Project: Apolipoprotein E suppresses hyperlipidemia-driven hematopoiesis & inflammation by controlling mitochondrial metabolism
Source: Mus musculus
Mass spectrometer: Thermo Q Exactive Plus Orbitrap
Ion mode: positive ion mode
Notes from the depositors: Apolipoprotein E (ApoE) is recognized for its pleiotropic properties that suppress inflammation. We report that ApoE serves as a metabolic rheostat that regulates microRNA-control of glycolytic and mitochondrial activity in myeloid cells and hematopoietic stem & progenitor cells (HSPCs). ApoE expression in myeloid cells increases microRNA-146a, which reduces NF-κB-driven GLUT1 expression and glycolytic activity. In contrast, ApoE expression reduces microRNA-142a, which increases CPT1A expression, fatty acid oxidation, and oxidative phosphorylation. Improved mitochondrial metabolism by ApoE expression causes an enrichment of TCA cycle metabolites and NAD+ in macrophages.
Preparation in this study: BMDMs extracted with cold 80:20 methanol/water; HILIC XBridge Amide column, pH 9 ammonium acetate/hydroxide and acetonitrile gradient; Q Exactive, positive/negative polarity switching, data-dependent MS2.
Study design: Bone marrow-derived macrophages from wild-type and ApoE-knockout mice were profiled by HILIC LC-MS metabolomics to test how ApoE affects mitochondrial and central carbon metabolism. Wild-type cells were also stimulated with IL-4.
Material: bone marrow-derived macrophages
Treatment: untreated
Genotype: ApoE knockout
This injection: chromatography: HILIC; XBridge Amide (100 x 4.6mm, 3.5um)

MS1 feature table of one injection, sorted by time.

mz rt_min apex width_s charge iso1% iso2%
395.1952 12.54 4.9e5 16 1 18 -
351.1579 12.54 4.2e5 19 - - -
422.1951 12.54 3.9e5 16 - - -
324.1582 12.54 2.8e5 16 - - -
375.0983 12.54 2.0e5 7 - - -
735.1025 12.54 1.4e5 9 - - -
338.1738 12.54 1.1e5 14 - - -
757.0836 12.54 7.0e4 7 - - -
160.9094 12.54 6.7e4 9 - - -
146.1175 12.54 5.9e4 22 - - -
314.1707 12.54 5.0e4 22 - - -
138.0581 12.54 4.8e4 12 - - -
322.8256 12.54 4.7e4 9 - - -
180.8944 12.57 5.4e5 16 - - -
175.1078 12.57 5.0e5 12 - - -
257.0421 12.57 2.1e5 16 - - -
174.8864 12.57 1.8e5 10 - - -
300.8437 12.57 1.7e5 12 - - -
205.9471 12.57 1.6e5 14 - - -
246.9236 12.57 1.5e5 16 - - -
239.0315 12.57 1.4e5 14 - - -
144.9344 12.57 1.3e5 10 - - -
297.0345 12.57 1.3e5 12 - - -
240.9060 12.57 1.1e5 9 - - -
193.1183 12.57 9.5e4 17 - - -
381.1683 12.57 7.0e4 15 - - -
404.8185 12.57 6.9e4 7 - - -
279.9147 12.57 6.8e4 9 - - -
306.8516 12.57 6.6e4 9 - - -
244.0237 12.57 6.0e4 9 - - -
187.0576 12.57 6.0e4 19 - - -
420.7926 12.57 5.6e4 7 - - -
188.0548 12.57 5.4e4 12 - - -
138.0914 12.57 3.8e4 24 - - -
166.9163 12.57 3.8e4 10 - - -
232.1906 12.57 3.3e4 14 - - -
130.0499 12.60 7.6e5 10 - - -
137.9832 12.60 7.5e5 9 - - -
278.8618 12.60 7.4e5 9 - - -
252.9771 12.60 5.3e5 9 - - -
190.1074 12.60 3.7e5 10 - - -
133.0278 12.60 3.6e5 9 - - -
170.0811 12.60 3.5e5 19 - - -
337.1425 12.60 2.9e5 21 1 15 -
199.9390 12.60 2.9e5 10 - - -
252.1078 12.60 2.8e5 10 - - -
224.9917 12.60 2.5e5 12 - - -
382.8369 12.60 2.5e5 9 - - -
310.1133 12.60 2.3e5 10 - - -
284.8698 12.60 2.3e5 10 - - -
120.0656 12.60 2.2e5 12 - - -
273.9064 12.60 2.0e5 9 - - -
280.1390 12.60 1.9e5 9 - - -
252.1442 12.60 1.9e5 10 - - -
260.0013 12.60 1.8e5 10 - - -
248.0217 12.60 1.6e5 7 - - -
243.1339 12.60 1.6e5 12 - - -
291.1186 12.60 1.6e5 7 - - -
398.8107 12.60 1.6e5 9 - - -
262.2012 12.60 1.5e5 19 - - -
153.9571 12.60 1.3e5 9 - - -
266.1056 12.60 1.2e5 12 - - -
294.8356 12.60 1.2e5 9 - - -
264.8839 12.60 1.1e5 9 - - -
235.9505 12.60 1.0e5 7 - - -
274.9594 12.60 9.6e4 10 - - -
196.8685 12.60 9.6e4 16 - - -
259.9513 12.60 9.2e4 12 - - -
377.8815 12.60 8.8e4 7 - - -
194.1024 12.60 8.6e4 9 - - -
179.0097 12.60 8.3e4 7 - - -
303.9142 12.60 8.2e4 9 - - -
312.1553 12.60 8.1e4 12 - - -
280.8588 12.60 7.5e4 7 - - -
200.0737 12.60 7.1e4 17 - - -
220.0815 12.60 6.9e4 10 - - -
282.1182 12.60 6.9e4 7 - - -
238.0921 12.60 6.8e4 10 - - -
139.0502 12.60 6.6e4 14 - - -
218.9745 12.60 6.5e4 9 - - -
273.1082 12.60 6.2e4 7 - - -
281.9330 12.60 5.9e4 10 - - -
260.1605 12.60 5.9e4 7 - - -
222.0795 12.60 4.6e4 12 - - -
189.1233 12.60 4.2e4 10 - - -
189.0578 12.60 3.9e4 9 - - -
258.1101 12.62 6.9e5 10 - - -
278.1055 12.62 2.0e5 12 - - -
290.0203 12.62 1.9e5 7 - - -
248.0349 12.62 1.7e5 5 - - -
294.1547 12.62 1.4e5 10 - - -
234.0972 12.62 1.1e5 7 - - -
190.1436 12.62 1.0e5 15 - - -
162.1125 12.62 1.0e5 16 - - -
364.1418 12.62 9.7e4 12 - - -
208.1180 12.62 7.8e4 12 - - -
302.0633 12.62 6.5e4 10 - - -
171.0764 12.62 5.6e4 7 - - -
196.0732 12.62 5.5e4 16 - - -
280.1210 12.62 5.5e4 19 - - -
185.1650 12.62 3.3e4 16 - - -
353.9740 12.65 9.3e5 9 - - -
301.1868 12.65 3.2e5 17 - - -
369.9479 12.65 3.1e5 9 - - -
170.0924 12.65 2.1e5 14 - - -
473.9233 12.65 1.8e5 7 - - -
312.0021 12.65 1.6e5 7 - - -
295.1319 12.65 1.3e5 19 - - -
192.0396 12.65 1.3e5 15 - - -
165.1135 12.65 7.6e4 97 - - -
133.0746 12.65 7.2e4 17 - - -
102.0743 12.65 5.8e4 35 - - -
136.0968 12.65 5.4e4 22 - - -
296.1159 12.65 4.6e4 14 - - -
300.2167 12.65 4.0e4 15 - - -
61.0480 12.65 3.5e4 190 - - -
174.1319 12.65 3.5e4 54 - - -
153.1022 12.65 3.1e4 142 - - -
359.1241 12.68 5.3e5 10 1 13 -
212.0346 12.68 5.0e5 10 - - -
212.0536 12.68 3.5e5 10 - - -
375.0979 12.68 2.3e5 9 - - -
231.9884 12.68 2.3e5 10 - - -
375.9556 12.68 2.1e5 7 - - -
331.9923 12.68 2.1e5 9 - - -
386.1237 12.68 2.1e5 10 - - -
430.1611 12.68 1.9e5 9 - - -
212.0294 12.68 1.8e5 10 - - -
565.0096 12.68 1.8e5 7 - - -
402.0977 12.68 1.7e5 7 - - -
248.0877 12.68 1.4e5 10 - - -
304.0611 12.68 1.2e5 17 - - -
469.0490 12.68 1.1e5 9 - - -
391.9298 12.68 1.1e5 9 - - -
506.2779 12.68 1.0e5 17 - - -
331.0607 12.68 9.7e4 14 - - -
195.0167 12.68 9.6e4 10 - - -
428.1761 12.68 8.4e4 10 - - -
84.0573 12.68 8.2e4 48 - - -
235.0219 12.68 6.4e4 10 - - -
194.0325 12.68 6.4e4 10 - - -
397.9376 12.68 5.2e4 9 - - -
210.0739 12.68 4.9e4 7 - - -
180.0632 12.68 4.6e4 10 - - -
262.1469 12.68 4.2e4 19 - - -
157.0972 12.68 4.0e4 151 - - -
200.1644 12.68 3.2e4 19 - - -
445.0605 12.71 9.2e5 9 - - -
256.0069 12.71 7.7e5 12 - - -
447.0672 12.71 5.6e5 10 1 12 -
213.0402 12.71 5.3e5 10 - - -
136.0481 12.71 3.8e5 10 - - -
467.0424 12.71 2.0e5 9 - - -
275.0516 12.71 1.5e5 9 - - -
191.0663 12.71 1.5e5 10 - - -
461.0352 12.71 1.4e5 7 - - -
439.1554 12.71 1.2e5 14 - - -
634.1134 12.71 1.1e5 7 - - -
338.0097 12.71 9.6e4 9 - - -
221.0033 12.71 9.5e4 10 - - -
332.0427 12.71 7.3e4 9 - - -
83.0578 12.71 7.0e4 26 - - -
259.9783 12.71 6.7e4 9 - - -
152.0220 12.71 6.6e4 7 - - -
148.0869 12.71 3.3e4 47 - - -
269.1073 12.71 3.2e4 74 - - -
228.1049 12.71 3.1e4 31 - - -
247.1665 12.74 9.7e5 194 1 13 -
253.9703 12.74 5.8e5 12 - - -
261.1308 12.74 1.8e5 306 - - -
277.9887 12.74 1.3e5 10 - - -
313.9653 12.74 1.2e5 10 - - -
367.0775 12.74 1.1e5 10 - - -
271.9808 12.74 9.6e4 10 - - -
291.0165 12.74 7.7e4 9 - - -
293.9629 12.74 6.6e4 9 - - -
335.9473 12.74 6.1e4 7 - - -
329.9393 12.74 5.1e4 10 - - -
316.0652 12.74 4.9e4 7 - - -
102.0662 12.74 4.2e4 29 - - -
353.9837 12.77 6.9e4 9 - - -
270.0018 12.77 5.5e4 26 - - -
121.9697 12.77 3.9e4 104 - - -
584.0882 12.82 1.0e6 14 1 19 6
589.0438 12.82 4.4e5 12 1 17 -
405.0089 12.82 1.9e5 12 - - -
611.0249 12.82 1.7e5 14 - - -
605.0177 12.82 6.5e4 10 - - -
223.0082 12.82 6.0e4 132 - - -
633.0066 12.82 5.8e4 14 - - -
648.9807 12.82 3.7e4 12 - - -
292.9597 12.82 3.6e4 17 - - -
145.9856 12.82 3.2e4 24 - - -
178.0240 12.85 1.2e6 16 - - -
200.0059 12.85 3.8e5 16 - - -
219.0504 12.85 1.6e5 16 - - -
422.0356 12.85 1.5e5 16 - - -
215.9798 12.85 1.3e5 14 - - -
221.9880 12.85 7.0e4 16 - - -
626.9991 12.85 5.0e4 12 - - -
426.9875 12.85 4.8e4 17 - - -
288.9920 12.85 4.3e4 48 - - -
300.9460 12.85 4.1e4 55 - - -
134.9665 12.85 3.7e4 24 - - -
425.1391 12.85 3.5e4 10 - - -
64.0182 12.85 3.3e4 10 - - -
249.0013 12.85 2.9e4 14 - - -
244.1906 12.85 2.9e4 17 - - -
388.1830 12.85 2.8e4 12 - - -
211.2732 12.85 2.8e4 28 - - -
291.0821 12.88 2.1e5 9 - - -
193.9980 12.88 2.0e5 16 - - -
344.9843 12.88 1.4e5 28 - - -
331.0448 12.88 1.4e5 10 - - -
313.0640 12.88 7.7e4 9 - - -
315.0673 12.88 6.4e4 9 - - -
391.0654 12.88 6.1e4 9 - - -
242.9619 12.88 4.7e4 21 - - -
366.9752 12.88 4.1e4 21 - - -
237.9619 12.88 4.0e4 10 - - -
273.1672 12.88 3.2e4 21 - - -
220.9414 12.88 2.8e4 26 - - -
324.0589 12.91 3.5e5 14 1 8 -
346.0406 12.91 9.9e4 14 - - -
183.9745 12.91 7.3e4 33 - - -
304.0077 12.91 6.4e4 62 - - -
206.9876 12.91 4.8e4 10 - - -
147.9980 12.91 4.5e4 43 - - -
279.6861 12.91 4.2e4 28 - - -
106.9965 12.91 3.2e4 36 - - -
112.0506 12.91 3.1e4 24 - - -
128.9535 12.94 6.5e5 24 - - -
262.9819 12.94 3.4e5 66 - - -
142.9481 12.94 2.2e5 29 - - -
62.9820 12.94 1.5e5 78 - - -
226.9877 12.94 9.6e4 28 - - -
164.9300 12.94 9.3e4 26 - - -
360.9582 12.94 5.3e4 21 - - -
135.0029 12.94 3.8e4 62 - - -
469.3283 12.94 3.8e4 69 - - -
218.9175 12.94 3.0e4 9 - - -
405.2609 12.94 2.9e4 9 - - -
144.9275 12.97 3.2e5 26 - - -
78.9557 12.97 1.6e5 135 - - -
106.9716 12.97 1.1e5 64 - - -
121.9744 12.97 1.1e5 93 - - -
238.0381 12.97 6.9e4 9 - - -
180.9038 12.97 5.5e4 24 - - -
123.9716 12.97 5.5e4 21 - - -
202.9435 12.97 3.3e4 16 - - -
241.0311 13.00 3.0e5 21 - - -
162.9509 13.00 6.5e4 31 - - -
243.0268 13.00 4.0e4 17 - - -
263.0130 13.00 3.7e4 9 - - -
239.9775 13.00 2.8e4 16 - - -
158.9220 13.03 9.4e4 114 - - -
329.0067 13.03 4.4e4 43 - - -
749.2788 13.03 3.8e4 17 - - -
180.9874 13.03 3.7e4 102 - - -
323.0022 13.03 3.5e4 45 - - -
184.0620 13.03 3.4e4 19 - - -
631.1479 13.11 1.2e5 12 - - -
364.0648 13.11 1.0e5 14 - - -
142.0177 13.11 8.2e4 16 - - -
356.0755 13.11 6.4e4 7 - - -
439.1554 13.11 5.7e4 10 - - -
305.9488 13.11 4.5e4 38 - - -
319.0427 13.11 4.2e4 16 - - -
498.2192 13.11 3.9e4 7 - - -
87.0917 13.11 2.8e4 12 - - -
201.9642 13.14 7.7e5 28 - - -
327.0090 13.14 3.4e5 17 - - -
450.0183 13.14 2.8e5 29 - - -
142.0331 13.14 2.2e5 9 - - -
142.0217 13.14 2.1e5 9 - - -
161.9927 13.14 1.2e5 57 - - -
142.0194 13.14 1.2e5 19 - - -
397.1019 13.14 9.2e4 10 - - -
243.9488 13.14 8.1e4 35 - - -
472.0003 13.14 7.5e4 33 - - -
353.0616 13.14 6.4e4 14 - - -
84.0574 13.14 5.8e4 35 - - -
261.9766 13.14 5.1e4 26 - - -
591.0376 13.14 5.0e4 22 - - -
297.0609 13.14 4.8e4 17 - - -
267.9934 13.14 4.6e4 24 - - -
444.0311 13.14 4.3e4 7 - - -
430.0407 13.14 4.1e4 28 - - -
142.0891 13.14 3.5e4 17 - - -
287.0258 13.14 3.5e4 38 - - -
245.9459 13.14 3.0e4 26 - - -
289.9750 13.14 2.8e4 16 - - -
179.9822 13.17 8.4e5 26 - - -
305.0272 13.17 8.1e5 16 1 5 -
143.0297 13.17 7.0e5 22 - - -
207.9721 13.17 2.6e5 28 - - -
142.0205 13.17 2.4e5 17 - - -
223.9460 13.17 1.9e5 31 - - -
590.0889 13.17 1.3e5 10 - - -
227.0166 13.17 1.2e5 19 - - -
143.0236 13.17 1.2e5 19 - - -
446.0461 13.17 1.1e5 16 - - -
265.0435 13.17 1.1e5 26 - - -
342.9829 13.17 1.0e5 19 - - -
181.9803 13.17 6.8e4 17 - - -
465.9922 13.17 6.2e4 31 - - -
142.0355 13.17 3.3e4 16 - - -
375.0433 13.17 3.1e4 12 - - -
424.0641 13.20 1.4e5 14 - - -
569.0548 13.20 1.1e5 17 - - -
321.0011 13.20 9.2e4 17 - - -
364.9648 13.20 7.8e4 22 - - -
468.0279 13.20 7.3e4 16 - - -
203.9622 13.20 6.2e4 21 - - -
303.0027 13.20 5.1e4 29 - - -
124.9375 13.20 4.2e4 28 - - -
142.0458 13.20 3.8e4 19 - - -
141.9649 13.20 3.7e4 19 - - -
343.9786 13.20 3.4e4 12 - - -
192.0501 13.23 2.4e5 10 - - -
142.0321 13.23 1.9e5 22 - - -
429.0402 13.23 1.5e5 24 - - -
348.9908 13.23 1.4e5 19 - - -
281.0209 13.23 1.3e5 24 - - -
217.9381 13.23 7.4e4 36 - - -
283.9669 13.23 7.4e4 28 - - -
166.0127 13.23 6.2e4 33 - - -
490.0106 13.23 5.6e4 12 - - -
262.0263 13.23 5.4e4 22 - - -
220.0037 13.23 4.6e4 14 - - -
142.0070 13.23 3.4e4 17 - - -
487.9742 13.23 3.2e4 35 - - -
225.1342 13.23 3.1e4 96 - - -
278.0635 13.23 3.1e4 16 - - -
511.9918 13.23 2.9e4 9 - - -
419.2763 13.23 2.9e4 14 - - -
393.2856 13.23 2.8e4 43 - - -
259.9228 13.26 5.9e4 38 - - -
245.9988 13.26 4.1e4 22 - - -
400.1444 13.26 3.9e4 9 - - -
142.0310 13.29 1.9e5 17 - - -
277.1032 13.29 1.1e5 14 - - -
337.1714 13.29 8.6e4 50 - - -
321.9227 13.29 2.9e4 17 - - -
239.9200 13.31 3.9e4 29 - - -
132.0657 13.31 3.0e4 10 - - -
365.1566 13.37 3.1e4 82 - - -
165.0134 13.40 7.7e4 21 - - -
437.2352 13.40 3.7e4 135 - - -
93.0650 13.40 2.9e4 76 - - -
261.9199 13.40 2.8e4 14 - - -
198.0275 13.43 2.1e5 10 - - -
340.0806 13.43 1.2e5 10 - - -
171.1856 13.43 7.6e4 43 - - -
133.1335 13.43 5.8e4 24 - - -
433.1215 13.43 4.8e4 17 - - -
320.1084 13.43 4.5e4 10 - - -
220.0093 13.43 4.2e4 9 - - -
464.2346 13.43 4.1e4 7 - - -
223.0745 13.43 4.0e4 16 - - -
164.0740 13.43 3.0e4 21 - - -
219.1338 13.46 6.7e4 10 - - -
153.0901 13.46 4.2e4 128 - - -
230.1498 13.46 2.9e4 12 - - -
303.0475 13.46 2.8e4 17 - - -
204.1474 13.46 2.7e4 14 - - -
263.0874 13.49 4.5e5 12 1 13 -
285.0692 13.49 8.8e4 12 - - -
165.0136 13.52 7.2e4 56 - - -
198.1727 13.52 5.4e4 56 - - -
445.0976 13.52 2.9e4 12 - - -
326.0608 13.57 1.7e5 16 - - -
348.0428 13.57 3.7e4 17 - - -
286.0687 13.57 3.2e4 10 - - -
211.2731 13.57 2.8e4 28 - - -
249.0717 13.60 9.5e5 12 1 9 -
304.0790 13.60 8.2e5 16 1 8 -
186.0162 13.60 1.2e5 17 - - -
271.0536 13.60 1.1e5 12 - - -
293.0355 13.60 4.5e4 12 - - -
205.1182 13.60 4.0e4 12 - - -
298.1371 13.63 2.6e5 16 1 11 -
236.9981 13.63 1.9e5 19 - - -
338.0761 13.63 1.1e5 11 - - -
252.9720 13.63 1.0e5 24 - - -
291.1298 13.63 7.2e4 11 - - -
331.0068 13.63 6.5e4 19 - - -
314.1111 13.63 6.1e4 12 - - -
342.0347 13.63 4.6e4 17 - - -
258.9801 13.63 3.9e4 16 - - -
333.0022 13.63 2.8e4 9 - - -
399.1441 13.66 1.4e5 24 - - -
316.0511 13.66 8.0e4 17 - - -
320.1189 13.66 5.6e4 12 - - -
297.0066 13.66 4.4e4 17 - - -
275.0247 13.66 3.6e4 10 - - -
438.2079 13.66 3.6e4 24 - - -
262.1398 13.66 3.4e4 7 - - -
199.1441 13.69 3.3e4 16 - - -
274.2376 13.69 2.8e4 30 - - -
